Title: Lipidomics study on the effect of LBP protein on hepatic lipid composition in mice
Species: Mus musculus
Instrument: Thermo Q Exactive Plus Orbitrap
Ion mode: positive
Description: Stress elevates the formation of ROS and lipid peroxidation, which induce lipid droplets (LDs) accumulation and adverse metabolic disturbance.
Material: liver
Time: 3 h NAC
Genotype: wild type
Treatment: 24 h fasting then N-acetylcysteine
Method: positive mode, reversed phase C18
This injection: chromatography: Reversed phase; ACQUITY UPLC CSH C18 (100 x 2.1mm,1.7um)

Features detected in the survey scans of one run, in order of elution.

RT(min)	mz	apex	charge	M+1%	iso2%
10.25	613.480	2.6e6	-	-	-
10.25	858.596	2.2e6	-	-	-
10.26	1456.887	9.4e6	1	87	42
10.26	203.150	7.0e6	-	-	-
10.26	203.157	4.0e6	-	-	-
10.26	203.401	3.8e6	-	-	-
10.26	1625.226	2.8e6	-	-	-
10.26	646.539	2.6e6	-	-	-
10.26	203.407	2.2e6	-	-	-
10.28	540.534	1.4e7	1	34	8
10.28	1599.208	1.3e6	-	-	-
10.30	1556.158	9.3e6	1	94	50
10.30	335.257	2.3e6	-	-	-
10.30	715.527	1.4e6	-	-	-
10.30	1510.081	1.3e6	-	-	-
10.31	1520.099	8.0e6	1	85	47
10.31	1518.142	2.5e6	1	122	-
10.31	717.526	8.2e5	-	-	-
10.33	766.535	8.2e6	1	53	-
10.33	594.581	4.0e6	1	51	-
10.33	845.672	3.5e6	1	45	-
10.33	1496.101	3.5e6	1	65	-
10.33	1530.141	2.8e6	1	78	34
10.33	1464.133	2.6e6	1	106	-
10.33	831.653	2.3e6	-	-	-
10.33	802.574	1.8e6	-	-	-
10.35	1550.109	3.2e6	1	79	69
10.37	797.652	1.5e7	1	53	14
10.37	1568.159	3.7e6	1	106	60
10.37	829.678	3.1e6	-	-	-
10.37	726.543	2.1e6	-	-	-
10.37	206.150	2.1e6	-	-	-
10.37	206.156	1.4e6	-	-	-
10.37	206.402	1.1e6	-	-	-
10.38	609.528	8.7e6	-	-	-
10.38	846.596	3.7e6	1	69	-
10.38	850.630	3.4e6	1	52	-
10.38	613.480	3.0e6	1	51	-
10.38	771.636	2.6e6	-	-	-
10.38	742.571	2.1e6	-	-	-
10.38	836.543	2.0e6	-	-	-
10.42	768.586	5.2e6	1	42	-
10.42	812.543	2.9e6	1	50	-
10.42	864.646	2.3e6	1	80	-
10.42	756.551	1.2e6	-	-	-
10.42	791.537	9.7e5	-	-	-
10.42	575.430	9.5e5	-	-	-
10.42	383.330	9.3e5	-	-	-
10.43	679.470	1.3e7	1	54	-
10.43	672.556	3.3e6	1	30	-
10.43	623.503	2.7e6	-	-	-
10.43	832.582	2.5e6	1	49	-
10.43	830.647	2.2e6	-	-	-
10.43	584.560	2.0e6	1	42	-
10.43	750.556	1.4e6	-	-	-
10.43	632.525	1.2e6	-	-	-
10.43	555.440	1.1e6	-	-	-
10.43	285.221	9.4e5	-	-	-
10.45	311.236	3.4e6	1	25	-
10.45	790.560	1.1e6	-	-	-
10.47	596.525	1.2e7	1	47	7
10.47	643.528	7.2e6	1	44	-
10.47	534.523	6.6e6	1	39	-
10.47	385.273	5.9e6	1	31	-
10.47	688.586	3.4e6	1	70	-
10.47	363.288	2.0e6	-	-	-
10.47	274.273	1.5e6	-	-	-
10.47	625.518	1.2e6	-	-	-
10.47	898.783	1.1e6	-	-	-
10.48	552.534	1.2e7	1	48	-
10.48	681.484	3.0e6	1	36	-
10.48	283.205	2.7e6	-	-	-
10.48	820.582	2.6e6	-	-	-
10.48	649.519	2.3e6	1	47	-
10.48	601.480	2.1e6	-	-	-
10.48	574.516	1.2e6	-	-	-
10.48	780.550	1.0e6	-	-	-
10.48	703.575	1.0e6	-	-	-
10.48	789.547	8.3e5	-	-	-
10.50	822.635	1.0e7	1	56	-
10.50	818.601	3.7e6	1	56	-
10.50	838.559	1.0e6	-	-	-
10.50	299.257	8.2e5	-	-	-
10.51	705.485	1.5e7	1	46	18
10.51	754.572	5.9e6	1	36	-
10.51	770.604	5.4e6	1	51	-
10.51	540.533	3.1e6	-	-	-
10.51	878.813	1.1e6	-	-	-
10.51	293.226	9.6e5	-	-	-
10.55	766.610	7.7e6	1	42	-
10.55	816.549	4.7e6	1	51	17
10.55	736.585	4.0e6	1	38	-
10.55	1588.127	3.8e6	1	91	57
10.55	200.150	2.4e6	-	-	-
10.55	653.550	2.4e6	1	62	-
10.55	1594.176	1.7e6	1	133	47
10.55	821.586	1.5e6	-	-	-
10.55	200.156	1.4e6	-	-	-
10.55	781.590	1.2e6	-	-	-
10.55	1562.114	1.1e6	-	-	-
